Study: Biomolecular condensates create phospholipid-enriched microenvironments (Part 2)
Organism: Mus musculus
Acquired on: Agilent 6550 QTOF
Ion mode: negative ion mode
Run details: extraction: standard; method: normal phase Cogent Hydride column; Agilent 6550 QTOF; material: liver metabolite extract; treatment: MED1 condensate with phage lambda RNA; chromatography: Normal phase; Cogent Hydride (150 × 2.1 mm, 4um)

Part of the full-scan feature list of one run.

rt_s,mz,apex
667,855.207,1.4e5
669,215.068,4.0e5
669,233.079,3.6e5
671,171.007,1.2e5
671,333.040,8.1e4
672,463.098,4.4e5
673,487.043,1.1e5
677,638.147,3.3e5
677,346.056,2.4e5
683,389.051,5.2e4
684,351.051,1.6e5
685,369.061,1.1e5
686,391.009,1.7e5
686,551.113,1.0e5
686,259.023,4.8e4
687,115.921,6.8e4
693,611.145,3.1e5
693,305.070,1.2e5
694,202.946,7.5e4
698,232.925,6.5e4
699,248.974,3.4e5
699,234.921,9.0e4
699,96.976,8.8e4
699,214.049,8.7e4
700,305.099,1.8e5
701,98.972,4.0e5
701,605.156,1.8e5
701,313.065,1.1e5
701,238.893,7.7e4
701,156.998,6.8e4
701,236.917,6.6e4
701,61.988,6.1e4
702,178.946,2.1e5
702,100.968,1.8e5
702,112.986,1.2e5
702,238.912,9.5e4
702,181.941,5.9e4
702,175.073,4.6e4
703,180.941,5.8e5
703,176.950,1.8e5
703,174.954,1.3e5
703,190.966,5.8e4
703,182.938,5.5e4
706,264.906,1.0e5
706,188.973,5.3e4
707,262.910,1.3e5
708,242.904,9.3e4
708,384.839,4.7e4
709,318.859,6.8e4
709,382.844,6.7e4
710,322.877,1.0e5
710,324.873,5.1e4
711,320.882,2.0e5
711,124.967,7.5e4
713,240.908,1.7e5
713,318.885,9.1e4
713,300.875,4.7e4
715,122.970,2.3e6
717,123.969,1.2e5
720,284.915,9.1e4
746,204.943,6.8e4
752,157.062,8.6e4
753,175.073,2.3e5
761,115.921,4.8e4
762,203.946,5.0e4
766,391.009,1.2e5
768,202.946,3.5e5
773,201.950,6.4e4
777,200.951,4.7e4
779,216.962,8.5e4
787,333.040,6.5e4
807,351.051,2.3e5
810,369.061,1.8e5
813,289.280,5.8e4
833,262.069,7.6e4
860,473.035,8.6e4
899,291.153,1.6e6
900,289.278,6.3e4
909,289.286,6.2e4
919,316.117,5.3e4
925,289.282,6.3e4
933,293.089,7.2e5
938,289.282,6.3e4
963,289.282,6.4e4
968,491.045,5.3e4
977,289.283,6.3e4
981,247.094,1.4e5
985,292.088,4.2e6
996,289.277,6.2e4
999,389.051,5.5e4
1014,273.073,1.0e5
1018,316.045,5.3e4
1034,315.042,4.4e5
1064,342.000,5.1e5
1064,636.086,1.5e5
1065,343.996,9.3e6
1068,343.003,6.4e4
1112,289.283,5.9e4
1128,335.048,8.2e4
1141,313.066,1.5e5
1147,141.017,4.9e5
1147,289.284,5.3e4
1148,145.039,2.2e5
1148,94.981,1.5e5
1155,123.044,4.8e4
1156,108.996,1.2e5
1176,289.277,5.5e4
1199,289.281,5.6e4
1215,289.275,5.4e4
1227,289.286,5.3e4
1367,396.867,4.6e4
1368,454.889,6.5e4
1370,335.903,1.3e5
1370,257.925,8.4e4
1370,543.851,5.2e4
1371,292.892,1.6e5
1372,439.877,1.1e5
1373,336.899,5.3e5
1373,379.910,2.9e5
1373,544.848,8.0e4
1373,233.925,7.4e4
1373,441.874,7.2e4
1373,290.948,5.4e4
1373,442.871,4.8e4
1374,232.925,4.3e5
1374,394.922,2.8e5
1374,169.018,7.4e4
1374,259.921,6.9e4
1374,497.899,6.7e4
1374,562.858,6.3e4
1374,602.869,4.7e4
1374,561.861,4.6e4
1374,274.935,4.6e4
1375,380.907,6.0e5
1375,350.915,5.9e5
1375,484.881,3.9e5
1375,483.883,2.5e5
1375,588.854,1.6e5
1375,587.857,1.2e5
1375,310.903,1.0e5
1375,292.946,8.3e4
1375,362.896,6.3e4
1376,258.922,3.3e5
1376,440.874,2.1e5
1376,498.896,1.0e5
1376,338.897,8.7e4
1376,286.954,6.2e4
1376,482.887,6.2e4
1376,273.937,5.1e4
1377,364.930,1.3e5
1377,408.937,6.2e4
1377,691.831,6.0e4
1378,186.974,2.5e5
1378,272.937,2.4e5
1378,246.941,2.1e5
1378,276.932,8.0e4
1378,260.919,7.1e4
1378,234.923,6.0e4
1378,271.941,6.0e4
1378,396.919,5.1e4
1379,349.918,1.5e5
1379,692.828,6.8e4
1379,200.990,5.7e4
1380,393.925,1.3e5
1380,586.860,4.7e4
1381,172.958,3.8e5
1381,590.853,4.7e4
1386,154.949,8.5e4
1392,155.002,3.1e5
1415,316.945,9.2e4
1431,301.932,6.0e4
1434,340.001,4.9e4
1437,424.913,4.6e4
1440,302.929,1.2e5
1441,290.100,6.2e5
1443,306.103,3.8e5
1445,212.971,5.1e4
1446,305.100,3.3e6
1446,307.104,7.0e4
1498,138.988,7.4e4
1501,293.089,3.2e5
1507,292.088,1.9e6
1511,247.094,6.8e4
1525,153.004,7.8e4
1555,61.988,5.2e4
1572,313.065,6.4e4
1577,306.046,8.7e4
1577,305.050,6.9e4
1577,307.042,5.3e4
1578,262.039,3.5e5
1578,263.035,2.5e5
1578,261.042,2.4e5
1578,260.046,7.2e4
1578,149.025,5.7e4
1578,148.028,4.7e4
1579,218.032,4.4e5
1579,219.028,3.6e5
1579,217.035,2.3e5
1579,141.017,2.1e5
1579,42.999,1.0e5
